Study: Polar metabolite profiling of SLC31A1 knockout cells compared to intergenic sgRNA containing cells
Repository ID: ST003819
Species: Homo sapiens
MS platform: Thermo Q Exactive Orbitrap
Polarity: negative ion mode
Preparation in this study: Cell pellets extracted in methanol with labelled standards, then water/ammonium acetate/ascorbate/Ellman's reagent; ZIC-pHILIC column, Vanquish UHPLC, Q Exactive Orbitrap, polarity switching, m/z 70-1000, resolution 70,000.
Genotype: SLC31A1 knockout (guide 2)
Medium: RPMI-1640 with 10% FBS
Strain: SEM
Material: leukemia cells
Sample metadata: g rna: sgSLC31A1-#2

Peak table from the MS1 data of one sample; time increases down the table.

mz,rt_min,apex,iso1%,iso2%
345.995,8.60,1.3e5,-,-
315.035,8.60,1.3e5,-,-
115.004,8.62,8.3e5,-,-
334.059,8.62,7.4e5,-,-
362.054,8.62,7.1e5,-,-
72.993,8.62,5.8e5,-,-
217.035,8.62,5.8e5,-,-
346.992,8.62,5.6e5,-,-
268.018,8.62,5.4e5,-,-
266.002,8.62,5.0e5,-,-
216.051,8.62,4.5e5,-,-
291.072,8.62,4.0e5,-,-
364.069,8.62,3.1e5,-,-
315.985,8.62,2.3e5,-,-
471.098,8.62,1.8e5,-,-
354.068,8.62,1.4e5,-,-
389.073,8.62,1.4e5,-,-
204.051,8.62,9.6e4,-,-
344.976,8.64,7.6e5,-,-
316.981,8.64,6.8e5,-,-
172.958,8.64,6.0e5,-,-
83.014,8.64,5.1e5,-,-
193.035,8.64,5.1e5,-,-
238.007,8.64,4.9e5,-,-
261.061,8.64,4.4e5,-,-
198.954,8.64,4.0e5,-,-
73.029,8.64,3.8e5,-,-
247.994,8.64,3.8e5,-,-
130.889,8.64,3.5e5,-,-
154.947,8.64,3.1e5,-,-
128.892,8.64,2.8e5,-,-
196.986,8.64,2.8e5,-,-
285.955,8.64,2.4e5,-,-
329.052,8.64,1.8e5,-,-
128.980,8.64,1.7e5,-,-
232.993,8.64,1.7e5,-,-
359.062,8.64,1.6e5,-,-
197.958,8.64,1.4e5,-,-
398.967,8.64,1.3e5,-,-
200.020,8.64,1.2e5,-,-
360.038,8.64,1.1e5,-,-
241.035,8.64,1.0e5,-,-
86.025,8.64,1.0e5,-,-
210.932,8.66,1.2e6,-,-
232.925,8.66,9.3e5,-,-
234.062,8.66,8.7e5,-,-
294.993,8.66,8.7e5,-,-
92.928,8.66,8.4e5,-,-
251.004,8.66,8.2e5,-,-
94.925,8.66,8.1e5,-,-
217.083,8.66,7.8e5,-,-
390.049,8.66,7.0e5,-,-
201.017,8.66,5.2e5,-,-
288.909,8.66,4.9e5,-,-
372.971,8.66,4.5e5,-,-
249.062,8.66,4.4e5,-,-
258.921,8.66,4.4e5,-,-
312.908,8.66,4.3e5,29,43
144.006,8.66,4.2e5,-,-
330.919,8.66,3.7e5,-,-
183.007,8.66,3.7e5,-,-
357.068,8.66,3.4e5,-,-
294.009,8.66,2.9e5,-,-
283.959,8.66,2.7e5,-,-
389.985,8.66,2.5e5,-,-
132.886,8.66,2.4e5,-,-
205.035,8.66,2.4e5,-,-
263.041,8.66,2.3e5,-,-
196.065,8.66,2.3e5,-,-
100.040,8.66,2.3e5,-,-
371.975,8.66,2.2e5,-,-
248.054,8.66,2.1e5,-,-
332.916,8.66,2.1e5,-,-
389.053,8.66,2.1e5,-,-
361.057,8.66,2.0e5,-,-
293.997,8.66,2.0e5,-,-
84.009,8.66,2.0e5,-,-
487.020,8.66,2.0e5,-,-
250.007,8.66,1.8e5,-,-
137.024,8.66,1.8e5,-,-
290.069,8.66,1.7e5,-,-
226.012,8.66,1.7e5,-,-
468.959,8.66,1.7e5,-,-
343.980,8.66,1.5e5,-,-
218.067,8.66,1.5e5,-,-
211.931,8.66,1.5e5,-,-
382.063,8.66,1.3e5,-,-
310.970,8.66,1.3e5,-,-
188.986,8.66,1.2e5,-,-
172.025,8.66,1.2e5,-,-
174.041,8.66,1.2e5,-,-
315.049,8.66,1.1e5,-,-
366.046,8.66,9.1e4,-,-
235.046,8.68,1.4e6,10,-
71.014,8.68,1.2e6,-,-
390.036,8.68,1.0e6,-,-
286.912,8.68,9.8e5,-,-
215.033,8.68,9.5e5,-,-
390.981,8.68,9.4e5,18,-
111.009,8.68,3.4e5,-,-
207.051,8.68,3.2e5,-,-
217.030,8.68,3.2e5,-,-
209.934,8.68,2.8e5,-,-
362.985,8.68,2.2e5,-,-
236.988,8.68,2.1e5,-,-
319.067,8.68,2.1e5,-,-
290.088,8.68,2.0e5,-,-
223.046,8.68,1.9e5,-,-
331.919,8.68,1.9e5,-,-
233.924,8.68,1.8e5,-,-
185.004,8.68,1.8e5,-,-
276.932,8.68,1.5e5,-,-
184.025,8.68,1.5e5,-,-
332.031,8.68,1.3e5,-,-
323.079,8.68,1.2e5,-,-
377.072,8.68,1.2e5,-,-
130.999,8.68,1.2e5,-,-
249.991,8.68,1.0e5,-,-
311.912,8.68,9.7e4,-,-
151.981,8.68,9.0e4,-,-
214.996,8.70,1.2e6,-,-
253.056,8.70,4.6e5,-,-
159.030,8.70,3.4e5,-,-
142.999,8.70,3.4e5,-,-
203.014,8.70,1.8e5,-,-
406.009,8.70,1.4e5,-,-
222.991,8.70,1.3e5,-,-
422.004,8.72,5.2e5,-,-
173.009,8.72,5.2e5,-,-
216.993,8.72,4.5e5,-,-
136.863,8.72,2.6e5,-,-
162.839,8.72,2.5e5,-,-
184.986,8.72,2.4e5,-,-
273.061,8.72,1.6e5,-,-
294.179,8.72,1.4e5,-,-
251.041,8.72,1.4e5,-,-
335.061,8.72,1.3e5,-,-
367.058,8.72,1.2e5,-,-
257.925,8.72,1.0e5,-,-
221.031,8.72,1.0e5,-,-
108.902,8.72,9.0e4,-,-
371.062,8.72,8.5e4,-,-
134.865,8.74,4.9e5,-,-
333.027,8.74,3.1e5,-,-
625.951,8.74,3.0e5,28,-
245.030,8.74,2.4e5,-,-
409.079,8.74,2.4e5,-,-
139.023,8.74,1.9e5,-,-
437.074,8.74,1.8e5,-,-
301.056,8.74,1.4e5,-,-
419.064,8.74,1.4e5,-,-
94.030,8.74,1.2e5,-,-
391.069,8.74,1.1e5,-,-
365.994,8.74,1.1e5,-,-
231.015,8.74,9.3e4,-,-
351.038,8.76,4.9e5,17,53
323.043,8.76,4.5e5,-,-
371.047,8.76,4.5e5,-,-
379.033,8.76,4.4e5,-,-
394.992,8.76,3.2e5,-,-
394.938,8.76,2.8e5,-,-
170.833,8.76,2.6e5,-,-
394.986,8.76,2.5e5,-,-
275.041,8.76,1.9e5,-,-
365.009,8.76,1.8e5,-,-
153.990,8.76,1.7e5,-,-
103.999,8.76,1.6e5,-,-
82.954,8.76,1.6e5,-,-
349.039,8.76,1.6e5,-,-
361.022,8.76,1.5e5,-,-
394.009,8.76,1.5e5,-,-
168.836,8.76,1.4e5,-,-
275.964,8.76,1.3e5,-,-
427.940,8.76,1.3e5,-,-
215.020,8.76,1.2e5,-,-
264.983,8.76,1.2e5,-,-
315.072,8.76,1.2e5,-,-
186.983,8.76,1.2e5,-,-
239.140,8.76,1.1e5,-,-
378.036,8.76,1.1e5,-,-
243.051,8.76,1.1e5,-,-
98.743,8.76,1.1e5,-,-
233.030,8.76,1.0e5,-,-
410.960,8.76,9.7e4,-,-
395.172,8.76,9.7e4,-,-
201.802,8.76,9.0e4,-,-
140.035,8.76,8.6e4,-,-
230.980,8.76,8.6e4,-,-
790.942,8.77,9.5e5,33,20
201.040,8.77,8.1e5,-,-
197.808,8.77,6.7e5,-,-
195.811,8.77,4.9e5,-,-
197.977,8.77,4.6e5,-,-
199.805,8.77,3.4e5,-,-
157.014,8.77,3.3e5,-,-
321.083,8.77,2.5e5,-,-
349.078,8.77,2.2e5,-,-
155.035,8.77,2.2e5,-,-
213.040,8.77,2.0e5,-,-
153.991,8.77,1.9e5,-,-
168.030,8.77,1.7e5,-,-
166.015,8.77,1.5e5,-,-
128.007,8.77,1.1e5,-,-
395.083,8.77,1.0e5,-,-
192.989,8.77,9.6e4,-,-
127.999,8.79,3.3e5,-,-
108.003,8.79,2.6e5,-,-
561.970,8.79,2.3e5,42,-
407.064,8.79,2.3e5,-,-
341.052,8.79,2.2e5,-,-
153.019,8.79,1.7e5,-,-
197.973,8.79,1.5e5,-,-
198.002,8.79,9.9e4,-,-
345.047,8.79,9.1e4,-,-
308.099,8.81,6.1e5,16,-
343.052,8.81,2.6e5,-,-
183.030,8.81,1.9e5,-,-
154.004,8.81,1.5e5,-,-
281.051,8.81,1.2e5,-,-
416.947,8.81,1.1e5,-,-
305.051,8.83,3.4e5,-,-
223.036,8.83,2.9e5,-,-
379.069,8.83,2.7e5,-,-
197.914,8.83,2.1e5,-,-
361.078,8.83,1.6e5,-,-
350.042,8.83,1.6e5,-,-
199.170,8.83,1.4e5,-,-
325.041,8.83,1.4e5,-,-
163.061,8.83,1.3e5,-,-
360.971,8.83,1.2e5,-,-
143.035,8.83,9.6e4,-,-
349.022,8.83,9.0e4,-,-
295.885,8.85,1.3e6,9,74
154.062,8.85,7.6e5,-,-
118.051,8.85,5.8e5,-,-
123.061,8.85,5.2e5,-,-
193.014,8.85,3.4e5,-,-
242.080,8.85,2.8e5,-,-
341.036,8.85,2.4e5,-,-
351.074,8.85,2.4e5,-,-
379.088,8.85,2.1e5,-,-
359.047,8.85,1.6e5,-,-
153.031,8.85,1.3e5,-,-
395.064,8.85,1.2e5,-,-
367.032,8.85,1.1e5,-,-
407.083,8.85,1.1e5,-,-
110.025,8.85,9.2e4,-,-
98.025,8.85,9.2e4,-,-
237.062,8.87,1.2e6,-,-
179.020,8.87,1.0e6,-,-
381.084,8.87,8.3e5,15,-
117.019,8.87,8.2e5,-,-
148.994,8.87,6.0e5,-,-
197.978,8.87,4.6e5,-,-
391.088,8.87,4.3e5,-,-
346.992,8.87,4.1e5,-,-
149.024,8.87,2.8e5,-,-
299.880,8.87,2.4e5,-,-
292.072,8.87,1.8e5,-,-
393.084,8.87,1.2e5,-,-
135.895,8.87,8.8e4,-,-
203.056,8.87,8.8e4,-,-
336.062,8.89,1.3e6,-,-
411.095,8.89,6.4e5,-,-
197.022,8.89,3.4e5,-,-
439.148,8.89,3.3e5,-,-
410.099,8.89,2.0e5,-,-
258.985,8.89,1.5e5,-,-
405.084,8.89,1.2e5,-,-
309.984,8.89,9.9e4,-,-
308.067,8.91,1.5e6,-,-
231.062,8.91,1.4e6,11,-
345.068,8.91,4.5e5,-,-
380.089,8.91,2.2e5,-,-
369.013,8.91,2.0e5,-,-
197.999,8.91,2.0e5,-,-
222.999,8.91,1.5e5,-,-
210.005,8.91,1.3e5,-,-
226.048,8.91,1.1e5,-,-
130.051,8.93,1.4e6,-,-
171.006,8.93,1.0e6,-,-
352.057,8.93,6.3e5,-,-
318.096,8.93,6.1e5,-,-
256.095,8.93,4.7e5,-,-
191.037,8.93,4.5e5,-,-
304.061,8.93,1.8e5,-,-
273.092,8.93,1.7e5,-,-
190.040,8.93,1.4e5,-,-
343.034,8.93,1.3e5,-,-
145.051,8.93,1.2e5,-,-
161.046,8.93,1.1e5,-,-
280.076,8.93,9.2e4,-,-
334.076,8.95,1.5e6,-,-
196.025,8.95,1.1e6,12,-
257.981,8.95,8.1e5,-,-
422.143,8.95,4.7e5,-,-
368.088,8.95,4.5e5,-,-
101.061,8.95,1.4e5,-,-
164.985,8.97,1.0e6,-,-
371.019,8.97,9.0e5,-,-
664.119,8.97,8.0e5,28,-
165.030,8.97,7.7e5,-,-
165.098,8.97,7.7e5,-,-
339.091,8.97,7.4e5,-,-
329.073,8.97,3.4e5,-,-
142.015,8.97,1.4e5,-,-
75.009,8.99,1.0e6,-,-
519.104,8.99,6.3e5,25,-
362.993,8.99,3.4e5,-,-
101.005,8.99,3.2e5,-,-
206.997,8.99,2.5e5,-,-
185.112,8.99,2.1e5,-,-
513.107,8.99,1.7e5,-,-
361.056,8.99,1.5e5,-,-
101.003,8.99,1.3e5,-,-
265.037,8.99,1.2e5,-,-
171.103,8.99,1.2e5,-,-
248.034,8.99,1.2e5,-,-
355.034,9.00,1.3e6,-,-
309.073,9.00,1.5e5,-,-
96.985,9.00,1.4e5,-,-
177.041,9.00,1.3e5,-,-
93.034,9.00,1.2e5,-,-
685.137,9.00,1.2e5,-,-
371.030,9.00,1.1e5,-,-
392.091,9.00,9.5e4,-,-
84.521,9.00,9.4e4,-,-
451.022,9.02,1.2e6,20,-
187.022,9.02,5.7e5,-,-
84.770,9.02,4.0e5,-,-
369.045,9.02,3.6e5,-,-
113.024,9.02,1.6e5,-,-
205.021,9.02,1.6e5,-,-
116.983,9.02,1.5e5,-,-
259.978,9.02,1.1e5,-,-
272.089,9.04,1.3e6,-,-
88.040,9.04,7.5e5,-,-
422.040,9.04,2.2e5,-,-
417.052,9.04,2.1e5,-,-
557.076,9.04,1.6e5,-,-
372.023,9.04,1.4e5,-,-
130.087,9.04,1.2e5,-,-
333.019,9.04,9.2e4,-,-
139.985,9.06,5.5e5,-,-
92.047,9.06,4.1e5,-,-
541.100,9.06,3.9e5,-,-
255.992,9.06,2.8e5,-,-
164.981,9.06,2.5e5,-,-
212.002,9.06,2.2e5,-,-
123.902,9.06,2.1e5,-,-
168.048,9.06,2.1e5,-,-
103.999,9.06,2.0e5,-,-
225.007,9.06,1.8e5,-,-
275.092,9.06,1.6e5,-,-
283.264,9.06,1.1e5,-,-
269.014,9.08,1.3e6,6,-
334.059,9.08,4.8e5,-,-
396.024,9.08,3.3e5,-,-
367.069,9.08,2.6e5,-,-
193.035,9.08,2.5e5,-,-
165.065,9.08,2.3e5,-,-
663.153,9.10,1.6e5,-,-
181.992,9.10,1.2e5,-,-
114.056,9.10,1.0e5,-,-
411.095,9.12,6.9e5,-,-
268.018,9.12,3.5e5,-,-
351.094,9.12,2.7e5,-,-
467.085,9.12,2.5e5,-,-
377.054,9.12,1.4e5,-,-
179.995,9.12,1.1e5,-,-
381.085,9.14,1.1e6,16,-
265.056,9.14,7.6e5,-,-
790.942,9.14,4.7e5,32,23
439.090,9.14,2.3e5,-,-
394.939,9.14,1.9e5,-,-
397.080,9.14,1.8e5,-,-
625.951,9.14,1.8e5,-,-
541.082,9.14,1.5e5,-,-
198.004,9.14,9.1e4,-,-
306.052,9.16,3.8e5,-,-
380.089,9.16,3.3e5,-,-
166.999,9.16,2.4e5,-,-
249.025,9.16,2.3e5,-,-
394.992,9.16,2.2e5,-,-
163.061,9.16,1.6e5,-,-
351.056,9.16,1.4e5,-,-
161.024,9.16,1.4e5,-,-
303.036,9.16,9.4e4,-,-
419.064,9.16,8.7e4,-,-
168.043,9.18,4.3e5,-,-
333.046,9.18,3.1e5,-,-
394.986,9.18,1.9e5,-,-
221.030,9.18,1.8e5,-,-
337.095,9.18,1.7e5,-,-
127.040,9.18,1.6e5,-,-
365.003,9.18,1.5e5,-,-
168.030,9.18,1.4e5,-,-
145.051,9.18,1.2e5,-,-
379.069,9.18,1.2e5,-,-
223.025,9.18,1.1e5,-,-
